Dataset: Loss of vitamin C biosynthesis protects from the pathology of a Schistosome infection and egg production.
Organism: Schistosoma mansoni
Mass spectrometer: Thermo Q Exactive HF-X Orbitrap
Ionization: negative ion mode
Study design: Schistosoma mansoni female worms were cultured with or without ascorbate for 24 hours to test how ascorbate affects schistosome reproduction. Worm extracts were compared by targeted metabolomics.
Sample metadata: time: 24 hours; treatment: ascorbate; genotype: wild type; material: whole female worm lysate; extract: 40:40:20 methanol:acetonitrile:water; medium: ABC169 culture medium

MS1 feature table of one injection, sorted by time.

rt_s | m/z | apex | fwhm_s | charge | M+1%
368 | 171.834 | 1.7e5 | 8 | - | -
368 | 93.035 | 1.2e5 | 17 | - | -
368 | 77.849 | 1.1e5 | 7 | - | -
368 | 143.001 | 8.6e4 | 6 | - | -
370 | 196.059 | 5.9e5 | 8 | - | -
370 | 260.036 | 3.2e5 | 22 | - | -
370 | 254.015 | 1.5e5 | 7 | - | -
370 | 258.075 | 1.4e5 | 18 | - | -
371 | 270.102 | 8.8e5 | 24 | - | -
371 | 114.046 | 7.4e5 | 10 | - | -
371 | 86.025 | 2.6e5 | 18 | - | -
371 | 171.139 | 1.5e5 | 28 | - | -
372 | 101.061 | 2.3e6 | 20 | 1 | 8
372 | 96.970 | 2.2e6 | 16 | - | -
372 | 151.061 | 3.4e5 | 11 | - | -
372 | 116.069 | 2.8e5 | 7 | - | -
372 | 172.015 | 2.7e5 | 20 | - | -
372 | 285.271 | 1.6e5 | 12 | - | -
372 | 144.992 | 1.4e5 | 22 | - | -
372 | 241.108 | 1.0e5 | 6 | - | -
373 | 110.025 | 2.4e5 | 53 | - | -
373 | 116.934 | 1.7e5 | 22 | - | -
373 | 164.035 | 1.4e5 | 39 | - | -
373 | 255.309 | 1.3e5 | 27 | - | -
374 | 282.084 | 1.7e6 | 11 | 1 | 11
374 | 87.045 | 7.6e5 | 56 | - | -
374 | 286.189 | 3.0e5 | 15 | - | -
374 | 196.056 | 1.8e5 | 32 | - | -
375 | 128.037 | 7.7e5 | 23 | - | -
375 | 212.033 | 5.4e5 | 14 | - | -
375 | 255.076 | 5.0e5 | 12 | - | -
375 | 89.009 | 4.4e5 | 28 | - | -
375 | 79.957 | 3.4e5 | 17 | - | -
375 | 214.003 | 2.8e5 | 15 | - | -
375 | 164.039 | 1.8e5 | 18 | - | -
375 | 77.871 | 1.6e5 | 23 | - | -
375 | 88.042 | 1.6e5 | 19 | - | -
376 | 196.059 | 1.6e6 | 8 | - | -
376 | 217.083 | 1.2e6 | 10 | - | -
376 | 210.044 | 6.9e5 | 15 | - | -
376 | 147.012 | 4.6e5 | 12 | - | -
376 | 187.038 | 3.9e5 | 9 | - | -
376 | 154.048 | 2.9e5 | 15 | - | -
376 | 332.117 | 2.8e5 | 17 | - | -
376 | 184.062 | 2.0e5 | 42 | - | -
376 | 113.736 | 1.8e5 | 14 | - | -
376 | 130.005 | 1.6e5 | 41 | - | -
376 | 77.883 | 1.5e5 | 32 | - | -
378 | 251.102 | 4.1e5 | 10 | - | -
378 | 235.021 | 2.3e5 | 17 | - | -
378 | 157.051 | 2.1e5 | 12 | - | -
378 | 156.067 | 1.9e5 | 34 | - | -
378 | 77.826 | 1.5e5 | 29 | - | -
378 | 213.186 | 1.3e5 | 25 | - | -
378 | 353.009 | 1.3e5 | 20 | - | -
379 | 142.051 | 1.3e6 | 32 | - | -
379 | 112.040 | 6.0e5 | 27 | - | -
379 | 258.182 | 3.7e5 | 16 | - | -
379 | 322.069 | 2.3e5 | 18 | - | -
379 | 146.025 | 2.0e5 | 19 | - | -
379 | 77.815 | 1.7e5 | 14 | - | -
379 | 114.377 | 1.6e5 | 12 | - | -
379 | 238.109 | 1.5e5 | 8 | - | -
379 | 267.076 | 1.4e5 | 11 | - | -
379 | 92.051 | 1.3e5 | 19 | - | -
380 | 427.142 | 1.8e6 | 22 | 1 | 13
380 | 114.049 | 6.7e5 | 8 | - | -
380 | 114.062 | 5.7e5 | 11 | - | -
380 | 225.425 | 4.7e5 | 20 | - | -
380 | 127.076 | 1.4e5 | 10 | - | -
381 | 114.066 | 4.9e5 | 12 | - | -
381 | 237.084 | 3.6e5 | 5 | - | -
381 | 296.054 | 2.1e5 | 23 | - | -
381 | 174.077 | 1.2e5 | 18 | - | -
381 | 176.056 | 1.1e5 | 9 | - | -
382 | 237.085 | 4.6e5 | 10 | - | -
382 | 431.135 | 2.8e5 | 15 | - | -
382 | 199.134 | 2.3e5 | 9 | - | -
382 | 257.073 | 9.3e4 | 8 | - | -
383 | 238.091 | 3.6e5 | 15 | - | -
383 | 79.958 | 3.4e5 | 16 | - | -
383 | 631.260 | 2.5e5 | 11 | - | -
383 | 159.078 | 1.2e5 | 8 | - | -
384 | 114.078 | 2.2e6 | 6 | - | -
384 | 114.059 | 1.6e6 | 14 | - | -
384 | 101.061 | 1.6e6 | 6 | - | -
384 | 88.004 | 4.0e5 | 20 | - | -
384 | 435.139 | 2.9e5 | 10 | - | -
384 | 162.982 | 2.7e5 | 9 | - | -
384 | 116.934 | 2.2e5 | 5 | - | -
384 | 429.119 | 1.9e5 | 12 | - | -
384 | 145.050 | 1.3e5 | 8 | - | -
384 | 757.254 | 1.2e5 | 9 | - | -
384 | 113.061 | 1.1e5 | 14 | - | -
385 | 629.264 | 5.0e5 | 14 | - | -
385 | 458.181 | 3.7e5 | 11 | - | -
385 | 275.048 | 2.0e5 | 16 | - | -
385 | 264.145 | 1.6e5 | 6 | - | -
385 | 515.142 | 1.3e5 | 9 | - | -
385 | 534.238 | 1.2e5 | 9 | - | -
387 | 513.146 | 7.2e5 | 14 | - | -
387 | 475.190 | 6.2e5 | 15 | - | -
387 | 259.073 | 5.6e5 | 17 | - | -
387 | 237.085 | 4.6e5 | 9 | - | -
387 | 238.089 | 3.8e5 | 14 | - | -
387 | 417.155 | 3.7e5 | 10 | - | -
387 | 176.826 | 2.8e5 | 16 | - | -
387 | 233.013 | 1.5e5 | 10 | - | -
387 | 283.078 | 1.5e5 | 13 | - | -
387 | 326.083 | 1.1e5 | 9 | - | -
387 | 94.030 | 1.0e5 | 38 | - | -
388 | 237.026 | 4.1e5 | 7 | - | -
388 | 269.249 | 2.0e5 | 44 | - | -
388 | 308.099 | 1.6e5 | 8 | - | -
388 | 555.131 | 1.1e5 | 7 | - | -
388 | 150.020 | 1.0e5 | 27 | - | -
389 | 335.069 | 2.8e5 | 9 | - | -
389 | 127.897 | 2.1e5 | 44 | - | -
389 | 259.060 | 1.4e5 | 9 | - | -
389 | 122.022 | 1.1e5 | 24 | - | -
390 | 172.832 | 8.9e5 | 23 | - | -
390 | 319.095 | 6.9e5 | 11 | - | -
390 | 367.106 | 4.6e5 | 11 | - | -
390 | 136.863 | 1.8e5 | 18 | - | -
390 | 404.133 | 1.5e5 | 10 | - | -
390 | 366.109 | 1.1e5 | 17 | - | -
391 | 160.842 | 7.0e5 | 5 | - | -
391 | 162.839 | 5.6e5 | 6 | - | -
391 | 215.091 | 1.0e5 | 17 | - | -
391 | 399.189 | 9.1e4 | 7 | - | -
391 | 189.088 | 8.5e4 | 6 | - | -
392 | 71.014 | 2.9e5 | 31 | - | -
392 | 127.040 | 1.3e5 | 14 | - | -
392 | 247.923 | 1.2e5 | 8 | - | -
392 | 141.013 | 1.2e5 | 40 | - | -
392 | 201.030 | 8.5e4 | 10 | - | -
393 | 114.033 | 9.2e5 | 9 | - | -
393 | 244.965 | 2.7e5 | 16 | - | -
393 | 197.808 | 1.4e5 | 15 | - | -
393 | 137.967 | 1.2e5 | 35 | - | -
393 | 178.823 | 1.1e5 | 35 | - | -
393 | 214.974 | 1.0e5 | 16 | - | -
395 | 136.040 | 2.2e6 | 9 | - | -
396 | 142.998 | 1.3e6 | 7 | - | -
396 | 174.992 | 4.2e5 | 23 | - | -
396 | 175.828 | 2.2e5 | 11 | - | -
396 | 234.976 | 1.4e5 | 21 | - | -
396 | 158.061 | 1.0e5 | 38 | - | -
396 | 220.996 | 9.5e4 | 18 | - | -
396 | 123.904 | 9.0e4 | 21 | - | -
396 | 139.004 | 8.5e4 | 7 | - | -
397 | 240.970 | 6.6e5 | 17 | - | -
397 | 236.992 | 3.0e5 | 25 | - | -
397 | 176.981 | 2.3e5 | 31 | - | -
397 | 117.056 | 1.5e5 | 25 | - | -
397 | 185.057 | 9.5e4 | 17 | - | -
397 | 196.056 | 9.3e4 | 26 | - | -
397 | 194.878 | 8.6e4 | 11 | - | -
398 | 284.268 | 1.8e6 | 110 | - | -
398 | 242.967 | 4.2e5 | 15 | - | -
398 | 269.212 | 3.4e5 | 52 | - | -
398 | 140.986 | 2.5e5 | 26 | - | -
398 | 223.020 | 2.3e5 | 21 | - | -
398 | 192.959 | 1.8e5 | 22 | - | -
398 | 299.006 | 1.4e5 | 13 | - | -
398 | 283.192 | 9.4e4 | 10 | - | -
399 | 202.026 | 5.6e5 | 21 | - | -
399 | 141.048 | 2.6e5 | 22 | - | -
399 | 278.044 | 2.0e5 | 11 | - | -
399 | 141.021 | 1.3e5 | 9 | - | -
399 | 322.078 | 1.1e5 | 13 | - | -
399 | 180.060 | 1.0e5 | 8 | - | -
399 | 215.092 | 8.5e4 | 14 | - | -
400 | 315.931 | 4.4e5 | 10 | - | -
400 | 313.934 | 3.6e5 | 10 | - | -
400 | 158.989 | 3.4e5 | 47 | - | -
400 | 283.030 | 3.0e5 | 21 | - | -
400 | 202.049 | 2.6e5 | 10 | - | -
400 | 143.021 | 1.7e5 | 31 | - | -
400 | 180.021 | 1.7e5 | 10 | - | -
400 | 144.030 | 1.5e5 | 8 | - | -
400 | 319.926 | 1.3e5 | 6 | - | -
400 | 131.071 | 1.1e5 | 26 | - | -
400 | 169.087 | 9.7e4 | 33 | - | -
401 | 189.040 | 2.0e6 | 3 | - | -
401 | 146.046 | 6.3e5 | 7 | - | -
401 | 262.070 | 4.8e5 | 11 | 1 | 16
401 | 317.928 | 2.5e5 | 9 | - | -
401 | 163.040 | 2.4e5 | 11 | - | -
401 | 240.022 | 2.0e5 | 8 | - | -
401 | 383.123 | 1.5e5 | 7 | - | -
401 | 337.045 | 1.3e5 | 6 | - | -
401 | 170.875 | 1.3e5 | 17 | - | -
401 | 218.023 | 1.2e5 | 13 | - | -
401 | 256.094 | 1.1e5 | 5 | - | -
401 | 227.165 | 1.1e5 | 40 | - | -
401 | 259.130 | 1.1e5 | 13 | - | -
401 | 119.050 | 1.1e5 | 17 | - | -
401 | 171.078 | 1.1e5 | 42 | - | -
401 | 255.159 | 9.4e4 | 39 | - | -
401 | 283.256 | 8.5e4 | 11 | - | -
403 | 238.025 | 5.4e5 | 10 | - | -
403 | 257.240 | 2.3e5 | 34 | - | -
403 | 253.999 | 1.9e5 | 11 | - | -
403 | 255.157 | 1.5e5 | 38 | - | -
403 | 404.114 | 1.3e5 | 14 | - | -
403 | 255.225 | 1.2e5 | 22 | - | -
403 | 255.997 | 9.8e4 | 7 | - | -
403 | 127.001 | 9.4e4 | 16 | - | -
403 | 283.176 | 8.8e4 | 31 | - | -
403 | 299.259 | 8.8e4 | 17 | - | -
404 | 157.037 | 1.3e6 | 9 | - | -
404 | 137.036 | 1.1e6 | 6 | - | -
404 | 93.046 | 1.8e5 | 7 | - | -
405 | 114.079 | 5.8e5 | 23 | - | -
405 | 194.057 | 2.1e5 | 7 | - | -
405 | 174.017 | 2.0e5 | 8 | - | -
405 | 121.039 | 1.6e5 | 9 | - | -
405 | 225.100 | 1.6e5 | 6 | - | -
405 | 235.021 | 1.4e5 | 11 | - | -
407 | 120.038 | 5.3e5 | 34 | - | -
407 | 215.067 | 4.3e5 | 8 | - | -
407 | 281.249 | 2.4e5 | 86 | - | -
407 | 141.049 | 1.5e5 | 9 | - | -
407 | 201.113 | 1.3e5 | 10 | - | -
407 | 253.218 | 1.2e5 | 26 | - | -
407 | 146.966 | 9.4e4 | 16 | - | -
408 | 171.834 | 5.6e5 | 23 | - | -
409 | 176.826 | 7.8e5 | 33 | - | -
409 | 114.034 | 5.0e5 | 13 | - | -
409 | 260.036 | 3.6e5 | 10 | - | -
409 | 136.863 | 2.4e5 | 11 | - | -
409 | 145.062 | 2.1e5 | 7 | - | -
409 | 159.103 | 1.2e5 | 18 | - | -
409 | 170.793 | 1.2e5 | 24 | - | -
409 | 164.836 | 1.1e5 | 6 | - | -
409 | 271.228 | 9.8e4 | 25 | - | -
409 | 162.020 | 9.5e4 | 11 | - | -
409 | 242.025 | 9.3e4 | 11 | - | -
409 | 168.795 | 9.0e4 | 30 | - | -
409 | 232.952 | 9.0e4 | 27 | - | -
411 | 208.935 | 1.5e6 | 16 | - | -
411 | 142.998 | 1.2e6 | 15 | - | -
411 | 94.925 | 6.9e5 | 39 | - | -
411 | 210.932 | 6.5e5 | 15 | - | -
411 | 75.009 | 6.3e5 | 16 | - | -
411 | 209.934 | 2.1e5 | 7 | - | -
411 | 254.016 | 2.0e5 | 18 | - | -
411 | 119.947 | 1.9e5 | 13 | - | -
411 | 118.969 | 1.6e5 | 7 | - | -
411 | 233.084 | 9.7e4 | 15 | - | -
411 | 168.877 | 9.1e4 | 23 | - | -
411 | 246.110 | 8.8e4 | 9 | - | -
412 | 154.947 | 3.5e5 | 43 | - | -
412 | 286.912 | 1.3e5 | 17 | - | -
413 | 155.002 | 2.1e6 | 5 | - | -
414 | 155.005 | 3.3e5 | 7 | - | -
414 | 132.946 | 1.4e5 | 30 | - | -
414 | 244.068 | 1.0e5 | 13 | - | -
415 | 92.928 | 9.6e5 | 38 | - | -
415 | 182.075 | 2.4e5 | 13 | - | -
415 | 376.119 | 1.8e5 | 8 | - | -
415 | 235.021 | 1.5e5 | 7 | - | -
415 | 371.137 | 1.4e5 | 10 | - | -
415 | 216.099 | 1.3e5 | 7 | - | -
415 | 173.093 | 1.3e5 | 13 | - | -
415 | 311.296 | 9.4e4 | 6 | - | -
415 | 125.036 | 8.5e4 | 14 | - | -
416 | 160.842 | 8.8e5 | 8 | - | -
416 | 205.083 | 3.0e5 | 7 | - | -
416 | 132.954 | 1.8e5 | 17 | - | -
416 | 171.832 | 1.2e5 | 8 | - | -
416 | 209.067 | 1.1e5 | 16 | - | -
416 | 161.057 | 9.3e4 | 7 | - | -
417 | 179.056 | 1.8e6 | 6 | - | -
417 | 244.167 | 2.5e5 | 11 | - | -
417 | 156.994 | 1.7e5 | 23 | - | -
417 | 285.046 | 1.7e5 | 11 | - | -
417 | 279.099 | 9.7e4 | 11 | - | -
417 | 123.904 | 8.9e4 | 24 | - | -
419 | 245.043 | 2.2e6 | 17 | 1 | 8
419 | 89.026 | 7.2e5 | 16 | - | -
419 | 175.072 | 4.8e5 | 8 | - | -
419 | 167.837 | 4.1e5 | 10 | - | -
419 | 169.834 | 2.6e5 | 13 | - | -
419 | 341.147 | 2.3e5 | 6 | - | -
419 | 368.125 | 1.3e5 | 8 | - | -
419 | 229.001 | 1.1e5 | 21 | - | -
419 | 293.176 | 9.5e4 | 10 | - | -
420 | 162.839 | 7.1e5 | 8 | - | -
420 | 369.121 | 3.6e5 | 10 | - | -
420 | 164.836 | 2.4e5 | 11 | - | -
420 | 165.021 | 1.9e5 | 9 | - | -
420 | 255.822 | 1.1e5 | 8 | - | -
420 | 197.808 | 9.6e4 | 7 | - | -
421 | 241.094 | 2.1e5 | 11 | - | -
421 | 383.115 | 1.7e5 | 13 | - | -
421 | 232.979 | 1.7e5 | 28 | - | -
421 | 165.023 | 1.4e5 | 9 | - | -
421 | 215.050 | 1.0e5 | 10 | - | -
421 | 271.105 | 8.9e4 | 15 | - | -
422 | 172.832 | 6.5e5 | 10 | - | -
422 | 255.237 | 3.8e5 | 21 | - | -
422 | 165.022 | 1.2e5 | 7 | - | -
422 | 155.108 | 8.6e4 | 14 | - | -
423 | 275.054 | 5.5e5 | 19 | 1 | 15
423 | 164.039 | 5.1e5 | 9 | - | -
423 | 116.972 | 4.9e5 | 48 | - | -
423 | 114.054 | 2.0e5 | 13 | - | -
423 | 255.309 | 1.4e5 | 52 | - | -
423 | 179.014 | 1.2e5 | 16 | - | -
424 | 88.040 | 2.0e6 | 21 | - | -
424 | 222.135 | 6.1e5 | 23 | - | -
424 | 397.116 | 1.8e5 | 13 | - | -
424 | 78.959 | 1.4e5 | 7 | - | -
424 | 152.002 | 1.3e5 | 8 | - | -
424 | 173.046 | 1.1e5 | 21 | - | -
425 | 219.034 | 2.1e5 | 8 | - | -
425 | 171.139 | 1.5e5 | 18 | - | -
425 | 120.035 | 1.3e5 | 33 | - | -
425 | 123.009 | 8.6e4 | 11 | - | -
427 | 101.024 | 1.2e6 | 19 | - | -
427 | 293.069 | 9.8e5 | 7 | - | -
427 | 137.987 | 7.1e5 | 23 | - | -
427 | 76.970 | 2.1e5 | 23 | - | -
427 | 119.037 | 1.9e5 | 11 | - | -
427 | 285.083 | 1.8e5 | 8 | - | -
427 | 369.110 | 1.3e5 | 13 | - | -
427 | 174.955 | 9.7e4 | 39 | - | -
427 | 113.036 | 8.8e4 | 7 | - | -
427 | 227.104 | 8.8e4 | 13 | - | -
428 | 171.066 | 1.7e6 | 9 | 1 | 9
428 | 71.014 | 9.5e5 | 28 | - | -
428 | 115.040 | 5.9e5 | 95 | - | -
428 | 214.976 | 4.9e5 | 13 | - | -
428 | 127.076 | 3.9e5 | 8 | - | -
428 | 217.024 | 2.2e5 | 32 | - | -
428 | 285.271 | 1.7e5 | 38 | - | -
428 | 149.045 | 1.7e5 | 17 | - | -
428 | 358.126 | 1.3e5 | 7 | - | -
428 | 158.082 | 9.5e4 | 44 | - | -
429 | 284.125 | 2.9e5 | 8 | - | -
429 | 202.083 | 2.4e5 | 8 | - | -
429 | 367.111 | 1.8e5 | 7 | - | -
429 | 177.040 | 1.7e5 | 19 | - | -
429 | 157.006 | 1.5e5 | 31 | - | -
429 | 216.972 | 1.4e5 | 14 | - | -
429 | 427.126 | 1.2e5 | 11 | - | -
430 | 211.084 | 2.7e5 | 9 | - | -
430 | 784.150 | 1.9e5 | 15 | - | -
430 | 112.017 | 1.2e5 | 10 | - | -
430 | 459.139 | 1.1e5 | 14 | - | -
430 | 282.034 | 1.0e5 | 16 | - | -
431 | 156.991 | 2.4e6 | 17 | - | -
431 | 172.958 | 1.3e6 | 36 | - | -
431 | 74.025 | 2.6e5 | 37 | - | -
431 | 139.007 | 1.0e5 | 7 | - | -
431 | 141.049 | 9.5e4 | 10 | - | -
431 | 541.057 | 9.5e4 | 7 | - | -
431 | 94.982 | 9.0e4 | 8 | - | -
432 | 259.130 | 7.1e5 | 10 | - | -
432 | 242.052 | 6.7e5 | 24 | - | -
432 | 382.136 | 1.3e5 | 10 | - | -
432 | 302.136 | 1.2e5 | 22 | - | -
432 | 159.030 | 8.4e4 | 18 | - | -
433 | 215.093 | 4.1e5 | 12 | - | -
433 | 131.046 | 3.8e5 | 7 | - | -
433 | 114.079 | 2.8e5 | 10 | - | -
433 | 119.011 | 1.6e5 | 14 | - | -
433 | 242.012 | 1.4e5 | 14 | - | -
433 | 195.061 | 1.4e5 | 6 | - | -
433 | 140.986 | 1.4e5 | 25 | - | -
433 | 332.147 | 1.4e5 | 11 | - | -
434 | 399.144 | 3.1e5 | 12 | - | -
434 | 232.094 | 3.0e5 | 11 | - | -
434 | 435.173 | 1.8e5 | 10 | - | -
434 | 155.037 | 1.6e5 | 35 | - | -
434 | 140.035 | 1.1e5 | 30 | - | -
436 | 187.098 | 1.7e6 | 8 | 1 | 11
436 | 165.060 | 4.8e5 | 8 | - | -
436 | 156.999 | 4.5e5 | 26 | - | -
436 | 88.034 | 2.9e5 | 5 | - | -
436 | 311.169 | 1.7e5 | 10 | - | -
436 | 121.005 | 1.6e5 | 14 | - | -
436 | 258.921 | 1.4e5 | 10 | - | -
436 | 147.946 | 1.4e5 | 18 | - | -
436 | 176.093 | 1.3e5 | 9 | - | -
436 | 119.060 | 1.2e5 | 10 | - | -
436 | 126.031 | 1.0e5 | 44 | - | -
437 | 189.088 | 1.8e5 | 11 | - | -
437 | 248.973 | 1.5e5 | 27 | - | -
437 | 310.115 | 1.2e5 | 11 | - | -
438 | 165.014 | 3.5e5 | 7 | - | -
438 | 290.088 | 2.8e5 | 9 | - | -
438 | 136.991 | 2.4e5 | 30 | - | -
438 | 216.970 | 2.0e5 | 26 | - | -
438 | 215.056 | 1.8e5 | 10 | - | -
438 | 322.083 | 1.7e5 | 7 | - | -
438 | 246.030 | 1.3e5 | 9 | - | -
438 | 207.051 | 1.1e5 | 8 | - | -
